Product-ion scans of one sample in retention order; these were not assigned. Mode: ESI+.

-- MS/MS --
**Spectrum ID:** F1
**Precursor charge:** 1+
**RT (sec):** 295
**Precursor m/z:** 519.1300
MZ	RelativeIntensity (%)
86.0965	10
119.0492	12
130.0441	3
137.0593	3
147.0441	100
148.0473	6
177.0543	4
179.8570	3
184.0732	83
187.1025	3
433.0151	4
487.1021	9

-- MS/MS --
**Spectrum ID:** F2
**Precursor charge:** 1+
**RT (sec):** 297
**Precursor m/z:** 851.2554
MZ	RelativeIntensity (%)
55.0184	3
69.0860	2
119.0490	8
133.0284	3
147.0441	100
148.0475	4
151.0756	2
175.0752	4
177.0545	5
179.0701	3
207.0648	27
212.9710	2
240.8848	2
249.0921	2
312.1349	3
331.0804	14
333.2844	3
356.9876	2
379.6779	2
430.1405	3
818.4040	3

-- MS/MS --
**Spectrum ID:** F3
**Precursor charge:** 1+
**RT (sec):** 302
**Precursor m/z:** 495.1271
MZ	RelativeIntensity (%)
137.0590	2
144.0807	100
145.0840	4
151.0387	3
153.0181	4
167.0702	3
203.0527	8
241.0492	2
255.0653	7
256.0726	8
284.0670	9
299.0549	53
311.0560	3
312.0609	8
315.0494	2
329.0642	16
330.0739	3
333.2010	2
334.0701	3
341.8512	2
352.0814	24
495.1270	35

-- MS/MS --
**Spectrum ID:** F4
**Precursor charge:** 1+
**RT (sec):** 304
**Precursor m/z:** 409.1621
MZ	RelativeIntensity (%)
289.1043	1
409.1624	100

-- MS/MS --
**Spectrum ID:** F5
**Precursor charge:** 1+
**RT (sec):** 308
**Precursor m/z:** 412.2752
MZ	RelativeIntensity (%)
105.0702	1
147.0437	2
212.8824	1
245.1218	5
307.1202	15
325.1320	28
330.1373	5
348.1486	8
366.1621	2
370.2036	2
412.2752	100

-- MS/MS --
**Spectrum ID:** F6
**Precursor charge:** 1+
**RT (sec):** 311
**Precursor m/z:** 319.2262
MZ	RelativeIntensity (%)
69.0702	7
81.0700	24
83.0858	6
91.0544	8
93.0698	15
95.0855	20
105.0703	4
107.0855	9
109.1011	24
117.0700	5
119.0859	8
121.1010	8
123.1170	7
131.0852	4
133.1012	9
135.0807	8
135.1167	17
143.0849	5
145.1008	14
149.1324	14
153.0908	5
153.1271	7
159.1164	5
161.0961	5
191.1066	8
205.1211	6
231.1382	6
255.2109	8
261.1463	6
271.2072	5
273.1832	5
275.1861	4
283.2039	7
289.2155	4
301.2151	37
319.2245	100

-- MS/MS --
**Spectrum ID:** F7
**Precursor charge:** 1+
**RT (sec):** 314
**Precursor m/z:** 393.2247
MZ	RelativeIntensity (%)
125.8700	4
213.1260	10
221.1057	5
229.1218	18
231.1379	9
266.8491	5
377.4669	5
393.2242	100

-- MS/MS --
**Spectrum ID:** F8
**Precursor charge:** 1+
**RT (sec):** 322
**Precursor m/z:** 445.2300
MZ	RelativeIntensity (%)
105.0932	2
283.1521	18
295.1515	22
314.2247	3
331.0795	5
409.2560	100
410.2601	13
445.2344	36

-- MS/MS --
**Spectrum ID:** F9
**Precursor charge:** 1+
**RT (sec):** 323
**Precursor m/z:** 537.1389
MZ	RelativeIntensity (%)
55.9077	5
147.0438	8
150.8124	7
153.0185	8
167.0342	29
179.0702	25
217.7882	6
267.0681	8
299.0559	12
313.0683	7
327.0861	53
329.0673	9
330.0717	11
331.0817	12
333.2024	7
340.0595	24
456.9944	6
509.3606	8
537.1389	100

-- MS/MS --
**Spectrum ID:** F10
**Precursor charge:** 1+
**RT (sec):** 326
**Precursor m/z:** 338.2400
MZ	RelativeIntensity (%)
62.0603	2
110.8615	1
117.0334	2
145.0283	3
177.0544	22
247.0741	2
277.2174	2
308.1036	2
319.2225	3
320.2590	3
338.2374	100

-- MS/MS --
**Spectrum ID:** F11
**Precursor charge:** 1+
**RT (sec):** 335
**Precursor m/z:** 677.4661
MZ	RelativeIntensity (%)
147.0448	5
185.1660	4
241.1116	28
259.1216	22
333.1738	4
334.1786	5
351.1846	13
352.1901	7
353.2000	100
369.1942	7
371.2119	78
372.2136	6
435.8106	4
606.3592	4
646.6051	4
646.7416	4

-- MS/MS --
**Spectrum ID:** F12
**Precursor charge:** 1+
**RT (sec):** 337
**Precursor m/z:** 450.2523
MZ	RelativeIntensity (%)
84.9597	12
109.1013	2
121.1014	2
207.0992	2
391.2142	4
409.2255	45
410.2285	4
427.2368	100
428.2399	12
432.2391	2
445.2466	13
450.2534	4

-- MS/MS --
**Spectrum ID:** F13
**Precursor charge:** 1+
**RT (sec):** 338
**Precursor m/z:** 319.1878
MZ	RelativeIntensity (%)
53.0132	1
57.0781	1
60.0448	1
102.9747	1
319.1880	100

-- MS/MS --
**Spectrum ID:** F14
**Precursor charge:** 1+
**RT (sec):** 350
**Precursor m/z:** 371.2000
MZ	RelativeIntensity (%)
81.0705	5
87.9148	5
119.0496	7
119.9051	6
130.9697	6
147.0442	100
181.0502	33
186.2336	5
223.1022	6
335.2181	100
336.2229	10
371.1963	26

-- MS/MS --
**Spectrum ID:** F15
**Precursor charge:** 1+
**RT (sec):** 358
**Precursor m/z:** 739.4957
MZ	RelativeIntensity (%)
70.0820	4
107.0622	5
109.0720	5
176.8455	5
188.9676	5
353.2298	66
409.2567	30
433.9272	6
569.7567	5
634.1780	5
646.6259	6
739.4977	100

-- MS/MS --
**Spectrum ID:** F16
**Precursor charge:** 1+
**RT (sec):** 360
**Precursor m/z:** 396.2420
MZ	RelativeIntensity (%)
199.8859	4
306.1939	4
333.1776	5
337.2039	19
355.2155	100
373.2254	68

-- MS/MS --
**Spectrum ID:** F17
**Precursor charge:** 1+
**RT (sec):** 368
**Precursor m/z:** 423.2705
MZ	RelativeIntensity (%)
67.0544	11
70.0993	6
81.0701	12
83.0859	10
93.0703	11
95.0856	8
109.1013	16
124.0392	13
128.0284	7
204.9400	8
423.2719	100

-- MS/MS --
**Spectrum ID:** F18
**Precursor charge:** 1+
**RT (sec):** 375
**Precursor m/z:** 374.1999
MZ	RelativeIntensity (%)
281.1047	2
333.1743	18
351.1842	100
352.1889	10
369.1953	35
370.1998	2
374.2011	4

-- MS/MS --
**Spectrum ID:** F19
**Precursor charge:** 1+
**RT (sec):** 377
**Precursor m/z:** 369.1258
MZ	RelativeIntensity (%)
72.9375	8
78.9418	4
117.9831	5
239.0520	31
241.0681	23
243.0325	6
257.0275	6
277.2163	8
323.1152	7
328.0987	49
333.1732	45
346.1093	100
347.1127	5
351.1847	5

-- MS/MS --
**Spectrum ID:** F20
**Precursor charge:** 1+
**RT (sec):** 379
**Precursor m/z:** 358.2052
MZ	RelativeIntensity (%)
56.9652	4
317.1783	47
318.1814	3
333.1732	3
335.1891	100
336.1929	9
353.1999	14
358.2058	4

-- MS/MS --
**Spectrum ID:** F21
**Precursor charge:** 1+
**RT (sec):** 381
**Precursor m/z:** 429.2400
MZ	RelativeIntensity (%)
79.0512	6
91.0573	10
359.0290	6
393.2602	100

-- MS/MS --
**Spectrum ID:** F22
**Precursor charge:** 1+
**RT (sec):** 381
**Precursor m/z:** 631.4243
MZ	RelativeIntensity (%)
317.1784	43
318.1823	4
335.1891	100
336.1926	9
353.1999	17
354.2048	2
358.2045	4

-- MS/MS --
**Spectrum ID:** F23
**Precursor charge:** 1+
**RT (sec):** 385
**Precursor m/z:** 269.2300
MZ	RelativeIntensity (%)
55.0547	37
69.0701	50
81.0699	39
93.0700	36
95.0853	54
107.0854	45
119.0855	34
121.1009	42
126.0343	26
145.1009	39
159.1174	55
161.1329	42
185.1324	33
187.1480	35
199.1110	100
199.1480	58
199.9931	25
213.1635	46
227.1786	40

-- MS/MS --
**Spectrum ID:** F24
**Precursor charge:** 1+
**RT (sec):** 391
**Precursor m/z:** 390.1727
MZ	RelativeIntensity (%)
72.9374	5
128.9062	4
144.8759	4
283.1140	7
349.1463	100
349.2359	13
350.1509	4
352.1041	3
367.1562	64
368.1584	4
388.1966	3
390.1721	4

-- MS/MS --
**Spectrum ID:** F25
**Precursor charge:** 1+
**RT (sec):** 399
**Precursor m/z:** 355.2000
MZ	RelativeIntensity (%)
95.0158	2
95.0853	3
97.1012	5
319.2241	100
320.2270	14
355.2013	15

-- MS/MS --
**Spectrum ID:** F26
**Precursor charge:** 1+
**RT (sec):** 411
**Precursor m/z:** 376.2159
MZ	RelativeIntensity (%)
56.9653	4
239.0958	7
241.1103	4
253.1104	14
259.1218	4
269.1061	10
271.1215	5
323.1902	3
335.1890	71
336.1940	8
353.2002	100
354.2023	9
371.2107	7
376.2174	5

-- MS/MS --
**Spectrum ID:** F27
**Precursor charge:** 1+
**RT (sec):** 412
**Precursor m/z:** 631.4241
MZ	RelativeIntensity (%)
124.9585	2
213.0791	20
231.0902	12
232.7915	2
241.0730	3
252.2846	2
317.1780	4
335.1887	100
336.1909	4
353.2000	86
354.2057	7
561.1349	3
631.4258	4

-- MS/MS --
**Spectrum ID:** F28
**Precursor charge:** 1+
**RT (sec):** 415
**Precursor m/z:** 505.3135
MZ	RelativeIntensity (%)
51.9803	5
105.0175	6
105.0694	9
166.1250	7
317.2095	11
325.7012	7
505.3129	100

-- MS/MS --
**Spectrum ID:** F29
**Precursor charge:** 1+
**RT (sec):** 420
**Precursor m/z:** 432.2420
MZ	RelativeIntensity (%)
57.0375	4
84.9597	21
138.9229	4
173.9073	5
391.2165	11
409.2257	100
410.2267	9
427.2334	6

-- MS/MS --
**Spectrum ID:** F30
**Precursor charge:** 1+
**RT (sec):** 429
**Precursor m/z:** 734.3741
MZ	RelativeIntensity (%)
54.9443	4
74.9606	3
83.0855	4
85.0488	4
123.0440	9
149.0598	9
151.1496	4
163.0757	38
177.0902	6
203.1399	4
244.7949	5
373.2737	100
374.2766	17
684.7128	5

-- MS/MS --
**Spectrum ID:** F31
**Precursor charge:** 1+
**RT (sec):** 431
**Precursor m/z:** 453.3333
MZ	RelativeIntensity (%)
94.0114	2
249.7449	3
268.8457	3
450.9290	3
453.3327	100

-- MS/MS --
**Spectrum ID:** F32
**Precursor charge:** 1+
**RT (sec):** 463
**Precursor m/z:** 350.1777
MZ	RelativeIntensity (%)
53.0822	5
88.0023	5
242.0291	6
307.1359	48
309.1502	84
310.1527	7
327.1610	100
328.1630	8

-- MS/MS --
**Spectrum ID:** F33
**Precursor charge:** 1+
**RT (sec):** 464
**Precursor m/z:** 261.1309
MZ	RelativeIntensity (%)
52.2989	5
62.8419	6
261.1308	100

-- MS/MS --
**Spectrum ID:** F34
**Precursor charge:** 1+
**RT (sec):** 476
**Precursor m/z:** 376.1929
MZ	RelativeIntensity (%)
237.0578	2
331.1351	6
333.1509	16
334.1590	4
335.1661	100
336.1683	8
353.1783	2
376.1920	2

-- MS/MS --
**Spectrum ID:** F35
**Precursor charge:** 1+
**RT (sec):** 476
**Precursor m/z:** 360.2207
MZ	RelativeIntensity (%)
58.0011	6
69.8950	5
70.0734	6
91.0541	12
319.1934	100
337.2042	100

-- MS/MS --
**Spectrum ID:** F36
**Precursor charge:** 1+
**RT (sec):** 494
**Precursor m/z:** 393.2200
MZ	RelativeIntensity (%)
67.0545	4
115.8642	3
149.0817	4
307.1334	18
309.1510	31
311.1654	20
327.1593	19
329.1766	100
330.1786	8
347.1880	39

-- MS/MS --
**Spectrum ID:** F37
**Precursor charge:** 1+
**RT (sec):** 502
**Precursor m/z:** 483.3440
MZ	RelativeIntensity (%)
157.9609	8
162.0817	7
185.1516	8
350.3369	8
483.3438	100

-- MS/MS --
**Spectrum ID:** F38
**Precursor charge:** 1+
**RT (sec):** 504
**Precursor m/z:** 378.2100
MZ	RelativeIntensity (%)
72.9376	7
161.0969	2
179.1067	8
243.0662	2
255.0670	3
257.0829	3
331.1348	3
333.1507	12
335.1665	65
336.1714	8
337.1819	100
338.1853	11
353.1781	11
355.1928	99
356.1969	12
378.2092	8

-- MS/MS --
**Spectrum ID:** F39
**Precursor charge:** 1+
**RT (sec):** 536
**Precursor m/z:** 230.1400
MZ	RelativeIntensity (%)
123.8436	4
148.0866	17
188.1189	5
189.1139	10
230.1417	100

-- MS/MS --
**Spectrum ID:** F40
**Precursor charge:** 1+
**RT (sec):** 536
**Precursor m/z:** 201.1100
MZ	RelativeIntensity (%)
59.9380	52
74.0966	100
161.0946	75
194.0986	61

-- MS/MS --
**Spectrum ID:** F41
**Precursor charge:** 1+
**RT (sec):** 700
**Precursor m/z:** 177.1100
MZ	RelativeIntensity (%)
89.0601	30
134.0709	7
136.0876	26
150.1028	8
177.1137	100

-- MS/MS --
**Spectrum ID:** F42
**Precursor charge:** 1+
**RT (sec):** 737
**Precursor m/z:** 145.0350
MZ	RelativeIntensity (%)
62.9294	7
84.9598	24
97.0076	9
99.0442	4
102.9702	4
103.9555	3
104.0082	3
121.9661	35
122.0192	100
145.0353	2

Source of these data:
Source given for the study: C57BL/6N
Acquired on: Q Exactive
Study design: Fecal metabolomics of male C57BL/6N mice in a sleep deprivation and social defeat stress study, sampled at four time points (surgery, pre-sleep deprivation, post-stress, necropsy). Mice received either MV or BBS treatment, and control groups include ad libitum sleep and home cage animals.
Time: pre sleep deprivation
Extract: methanol-water (1:1)
Method: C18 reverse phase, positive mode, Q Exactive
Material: rodent bedding
Latitude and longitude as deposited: 42.06 N, 87.67 W
Title: ONR Primary - Stool
MassIVE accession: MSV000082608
